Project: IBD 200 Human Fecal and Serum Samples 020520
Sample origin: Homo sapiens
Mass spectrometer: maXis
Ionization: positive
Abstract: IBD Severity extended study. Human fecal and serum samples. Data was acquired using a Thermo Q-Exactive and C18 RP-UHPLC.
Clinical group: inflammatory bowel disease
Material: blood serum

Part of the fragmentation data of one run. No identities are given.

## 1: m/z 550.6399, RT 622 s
107.0857 100
125.0189 50
147.1140 51
181.0773 75
192.0704 53
197.0753 54
209.0785 49
237.1122 74
237.1562 57
309.1259 68
382.1891 50
435.2358 47
478.2756 48
547.3522 94
548.3475 62

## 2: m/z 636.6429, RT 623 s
250.2510 29
251.2542 5
252.2653 13
264.2676 100
265.2724 16
268.2633 11
282.2787 25
354.3711 6
618.6141 5

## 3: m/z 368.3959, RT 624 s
83.0850 37
88.0768 30
97.0991 35
100.0733 36
102.0911 100
105.0692 50
107.0836 33
109.0628 28
111.0784 51
123.0402 54
130.1194 26
179.0723 31
256.2644 27
270.2758 28
293.1325 32

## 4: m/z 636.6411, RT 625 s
236.2360 4
238.2491 3
250.2517 21
251.1207 3
251.2535 10
252.2661 7
264.2672 100
265.2708 25
268.2608 5
282.2763 20
283.2819 4
618.6160 9
619.6226 3
633.1376 4
633.4608 4

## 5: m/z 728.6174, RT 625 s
184.0720 100
185.0728 3
236.2360 6
264.2675 30
265.2680 5
282.2735 4
283.2778 3
337.2797 5
530.5295 5
531.5252 3
548.5417 12
549.5459 5
685.4328 6
710.5963 5
711.5911 5

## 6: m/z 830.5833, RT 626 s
146.9810 29
173.0776 3
184.0718 100
185.0733 4
251.1279 3
625.5147 8
627.5208 4
647.4977 43
648.5002 9
649.4985 5
771.4899 33
772.4946 9
773.4946 7
774.5067 3
776.6034 4

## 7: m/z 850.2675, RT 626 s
184.0731 10
223.0634 30
281.0483 14
285.0038 10
297.0809 10
298.0786 6
299.0579 23
341.0197 8
355.0688 100
356.0665 37
357.0676 11
358.0673 4
359.0325 13
371.0984 80
372.0985 24
373.0941 17
415.0343 8
416.0374 9
429.0891 25
430.0851 12
431.0790 18
432.0828 6
445.1159 21
446.1199 20
447.1090 9
448.1161 5
503.1032 8
504.1062 5

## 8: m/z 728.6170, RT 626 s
181.0840 4
184.0714 100
185.0768 5
237.1049 4
264.2651 24
282.2795 4
295.1503 3
337.2724 6
351.1667 3
353.1956 3
427.1820 4
558.4341 3
685.4294 7
686.4376 6
711.6069 4
725.5933 4

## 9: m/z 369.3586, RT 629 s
69.0697 9
79.0536 18
81.0694 31
83.0846 10
91.0541 22
93.0691 22
95.0846 49
97.1008 13
105.0689 46
107.0853 37
109.1004 45
110.1045 11
119.0852 40
121.1004 22
123.1160 20
133.0998 42
135.1153 41
145.0997 20
147.1156 100
148.1180 11
149.1316 19
159.1154 11
161.1310 71
173.1326 9
175.1477 28
187.1471 11
201.1616 9
215.1777 16

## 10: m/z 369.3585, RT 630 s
67.0540 18
69.0701 16
79.0546 15
81.0692 46
83.0851 21
91.0539 18
93.0690 32
95.0847 60
97.1003 12
105.0688 57
107.0850 42
109.1003 61
119.0847 51
121.1000 37
123.1163 24
133.1004 39
135.1157 50
145.1006 20
147.1155 100
148.1187 15
149.1310 26
159.1159 18
161.1310 72
173.1320 12
175.1473 27
189.1631 11
201.1617 13
215.1776 16

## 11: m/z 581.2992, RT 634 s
161.0576 5
195.0941 5
251.0804 3
266.2806 13
267.2810 5
299.1371 3
311.1418 4
312.3255 6
321.1654 4
333.1674 5
339.1371 4
452.3613 100
453.3610 35
560.5722 5
579.3138 4

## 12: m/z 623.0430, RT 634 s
287.9405 5
331.9522 11
351.9576 5
393.9641 17
413.9731 8
415.9739 15
452.3622 18
455.9828 23
475.9901 14
477.9868 36
478.9923 5
540.0032 100
541.0020 10
558.0134 36

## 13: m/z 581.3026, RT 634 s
137.0530 3
142.9342 3
193.0840 5
195.0999 5
266.2837 21
284.3013 3
297.1663 3
337.1614 4
350.2472 3
452.3600 100
453.3660 33
454.3743 5
558.0161 3
560.5828 4
578.4422 4
578.6440 4
579.3100 4
579.3538 4

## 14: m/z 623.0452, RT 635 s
237.1105 4
269.9384 4
331.9503 6
333.9450 4
351.9574 6
353.9503 6
393.9695 16
413.9747 13
415.9687 10
455.9825 14
457.9848 4
475.9932 21
477.9868 25
540.0049 100
541.0150 10
542.0111 4
558.0107 26

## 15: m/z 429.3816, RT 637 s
91.0530 3
95.0833 3
109.1004 6
123.0797 6
136.0866 7
137.0969 6
145.1003 3
149.0962 7
163.1089 6
164.0811 28
165.0897 100
166.0930 14
173.1318 3
177.0895 13
177.1245 6
178.0927 6
191.1033 8
203.1039 7
205.1209 10
219.1357 5
233.1490 4
275.1945 4
427.3015 6

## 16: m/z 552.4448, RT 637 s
69.0685 7
119.0856 16
120.0961 6
121.1012 10
123.0374 8
135.1163 7
146.1082 7
149.1295 8
157.1021 7
159.1153 11
160.1185 8
165.0941 7
173.1295 7
195.0977 6
211.1453 17
221.1326 6
237.1066 11
251.0932 5
253.1356 7
265.1371 6
293.1294 8
295.1544 6
298.2242 6
307.1151 8
433.2552 6
549.5134 6
550.6271 100

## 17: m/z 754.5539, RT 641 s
123.0400 16
146.9831 12
173.1081 5
184.0720 100
209.0780 5
265.1053 6
389.3115 8
571.4678 10
572.4681 7
695.4647 7
710.3875 8
711.3614 11
712.3767 11

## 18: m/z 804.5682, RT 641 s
146.9802 10
184.0719 100
185.0753 5
621.4794 17
622.4895 9
623.4934 4
745.4741 15
746.4852 6

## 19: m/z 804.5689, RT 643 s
86.0963 7
146.9808 10
184.0718 100
185.0748 8
599.5091 4
621.4816 16
622.4905 8
745.4716 17
746.4871 8
747.4758 4

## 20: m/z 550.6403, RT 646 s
137.0989 39
177.0874 40
181.0833 100
221.1177 39
307.1485 81
437.2165 42
548.3553 75

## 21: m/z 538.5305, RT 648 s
107.0853 3
121.1004 3
137.0550 3
181.0796 3
224.2345 6
236.2357 16
237.1102 4
252.2675 11
253.2683 4
264.2661 100
265.2697 23
282.2775 20

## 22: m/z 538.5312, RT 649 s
107.0833 4
123.0442 4
175.1095 4
209.0770 4
224.2331 5
236.2368 7
237.2389 4
251.1219 6
252.0922 4
252.2701 11
253.2722 5
254.2449 3
256.2611 4
264.2669 100
265.2711 30
267.1243 5
274.2923 4
279.1175 5
282.2751 33
283.2822 7
291.1112 4
295.1558 5
521.5059 4
536.6139 4

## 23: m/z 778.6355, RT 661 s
146.9789 5
184.0708 100
597.4810 7

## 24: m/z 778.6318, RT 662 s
184.0721 100
185.0750 8
575.4989 4
597.4792 3
721.4727 9
722.4763 3
775.5367 4

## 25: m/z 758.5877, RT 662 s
184.0709 100
185.0703 7
226.9497 8
237.2427 6
261.0680 6
264.2665 26
265.2698 7
351.1734 5
576.5670 9
623.4968 9
690.5182 7
738.6375 12
755.5506 6
755.6028 11
758.5828 8

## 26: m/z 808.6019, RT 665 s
146.9815 4
184.0718 100
185.0723 4
262.2520 6
621.4802 9
622.4845 11
628.6017 4
745.4741 9
746.4735 7
804.5446 11
804.6284 12
805.5500 13
805.6290 13
806.5521 6
806.6407 4

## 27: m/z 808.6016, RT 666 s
146.9824 6
184.0717 100
185.0729 5
262.2469 4
600.5105 3
621.4831 14
622.4793 10
623.4840 3
745.4727 8
746.4706 8
747.4708 4
804.5464 12
804.6200 8
805.5499 15
805.6243 7
806.5616 6
806.6320 4
808.5902 13

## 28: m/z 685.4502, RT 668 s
77.9155 42
137.0555 47
184.0710 100
197.0724 47
209.0780 46
226.9456 74
239.0907 66
253.0983 49
267.1187 54
337.1274 46
683.4234 45
683.6242 49

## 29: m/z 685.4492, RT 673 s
158.9607 50
184.0700 63
209.0770 71
226.9465 52
235.1164 50
293.1495 48
349.1609 64
619.0031 48
682.3522 100
683.4335 85

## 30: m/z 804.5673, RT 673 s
123.0385 5
146.9787 26
184.0710 100
226.9515 4
409.2167 4
489.2283 4
599.4927 7
600.5077 6
621.4778 43
622.4820 15
623.4933 11
665.5034 6
745.4690 44
746.4752 21
747.4901 12
801.5806 7

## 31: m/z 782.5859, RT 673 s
122.0974 7
124.0879 8
184.0712 100
185.0773 7
339.0083 4
597.4871 8
598.4937 3
663.4399 3
721.4730 7
780.5396 12

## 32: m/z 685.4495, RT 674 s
685.4307 100

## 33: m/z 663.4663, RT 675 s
90.9787 4
132.9894 5
195.0960 6
223.0947 5
226.9517 3
265.1727 3
295.1075 3
383.1368 5
437.1882 4
439.1997 30
440.2082 7
495.2624 100
496.2686 48
497.2675 7
498.2814 4
551.3248 84
552.3290 32
553.3259 5
607.3875 46
608.3839 17
609.3847 3
661.4683 3

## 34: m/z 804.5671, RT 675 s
86.0950 9
124.9961 10
146.9798 22
184.0711 100
226.9450 7
313.2734 5
621.4784 45
622.4845 33
623.4950 6
664.3184 6
666.3185 9
685.4396 15
686.4404 7
745.4765 38
746.4689 17
747.5135 5

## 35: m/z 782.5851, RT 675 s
122.0954 24
124.0853 41
125.0870 3
146.9809 5
184.0707 100
185.0729 5
495.2640 3
551.3292 13
552.3282 3
597.4788 5
607.3913 18
608.3930 3
663.4483 12
721.4717 6
780.5396 4

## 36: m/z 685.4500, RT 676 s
685.4305 100

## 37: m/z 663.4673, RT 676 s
383.1412 4
439.2006 33
440.2042 7
495.2601 100
496.2647 39
497.2685 6
551.3238 95
552.3265 30
553.3246 5
607.3824 48
608.3843 25
609.3945 11

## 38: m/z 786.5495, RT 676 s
122.0948 55
123.0987 5
124.0851 100
124.9990 6
125.0886 10
184.0714 98
185.0714 7
495.2607 7
551.3223 30
552.3299 9
553.3347 4
607.3843 51
608.3886 12
609.3921 6
663.4476 36
664.4567 19
665.4612 5
782.5620 8
783.5605 7

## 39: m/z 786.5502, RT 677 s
122.0930 29
123.0980 4
124.0851 93
125.0876 12
184.0712 100
185.0759 6
495.2671 10
551.3236 21
552.3225 12
607.3834 22
608.3907 13
646.4766 3
663.4465 30
664.4501 19
665.4489 6
743.4715 3
782.5541 10
783.5559 6
784.5706 4
784.6728 4

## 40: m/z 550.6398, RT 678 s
158.9629 100
197.0770 52
265.1000 40
275.0889 47
277.1436 55
285.1165 42
293.1313 47
293.1745 36
298.3353 45
335.1740 55
547.3738 49

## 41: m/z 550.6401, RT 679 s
90.9759 100
123.0400 30
158.9634 32
207.0959 40
265.1107 33
321.1606 34
322.2353 32
323.1510 51
491.2885 31
547.3445 86

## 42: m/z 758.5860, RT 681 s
86.1000 8
146.9776 6
184.0711 100
193.0829 6
216.9162 6
226.9473 5
267.1106 5
421.2137 11
755.5399 7
755.6285 9

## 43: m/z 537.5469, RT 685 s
64.9772 3
90.9762 4
175.0310 4
179.1035 4
181.0803 4
191.0272 3
195.0994 4
237.1070 4
249.1071 3
279.1161 4
281.2867 12
282.2767 100
283.2839 19
284.2863 4
299.3009 22
335.2162 3
367.1605 4
379.1784 3
379.2088 4
391.2155 3
409.2120 4

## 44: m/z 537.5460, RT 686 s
123.0386 5
138.0645 3
156.9927 3
158.9631 5
235.0887 4
281.2910 13
282.2766 100
283.2780 18
299.3007 22
300.3090 5
310.3201 5
535.3266 4

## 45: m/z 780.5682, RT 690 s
86.0949 6
122.0962 3
124.9976 6
137.0557 3
146.9813 6
184.0706 100
185.0746 7
369.1831 3
575.5030 6
597.4843 10
598.4870 7
641.5051 7
721.4683 11
722.4662 7

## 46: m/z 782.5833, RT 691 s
86.0958 5
122.0943 4
124.0817 5
146.9794 13
184.0704 100
185.0741 8
216.9203 3
417.2582 4
575.4954 5
597.4873 6
598.4908 7
721.4623 12
722.4717 7
779.4293 4
780.5412 12

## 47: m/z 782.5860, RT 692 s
86.0938 5
124.0857 5
146.9794 12
158.9621 5
184.0715 100
185.0756 7
226.9446 4
575.5026 7
597.4864 11
598.4909 10
645.4926 3
721.4684 13
722.4651 3
722.5018 4
780.5438 25

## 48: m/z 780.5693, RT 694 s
86.0952 4
90.9760 3
146.9786 22
184.0706 100
185.0743 4
437.2110 3
441.2251 4
575.4948 7
576.5109 4
597.4759 16
641.5045 9
642.5026 6
721.4711 10
722.4785 5
777.4016 3

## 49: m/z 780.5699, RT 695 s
86.0939 4
146.9786 10
184.0715 100
205.0446 3
216.9196 5
347.0844 4
351.1707 3
575.4958 7
597.4786 22
598.4870 7
642.5092 3
721.4716 16
722.4807 7
723.4703 4
777.3854 3

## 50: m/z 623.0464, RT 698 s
137.0575 10
181.0787 13
226.9485 10
235.1342 10
237.1037 18
264.2672 55
266.2757 12
295.1173 11
347.1766 11
351.9601 12
354.3652 10
393.9700 27
397.1933 11
413.9760 18
455.9932 12
477.9862 30
478.9869 13
540.0025 100
541.0012 12
558.0154 25
619.4435 17
621.3782 10
621.4196 12

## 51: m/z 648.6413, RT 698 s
195.0932 7
207.0951 6
209.0773 6
226.9506 6
264.2651 100
265.2664 24
267.1132 7
282.2824 17
283.2731 7
295.1509 8
323.1443 5
365.1860 5
367.1747 5
547.3638 5
583.9885 4
630.6069 6
632.6395 5
644.5945 5
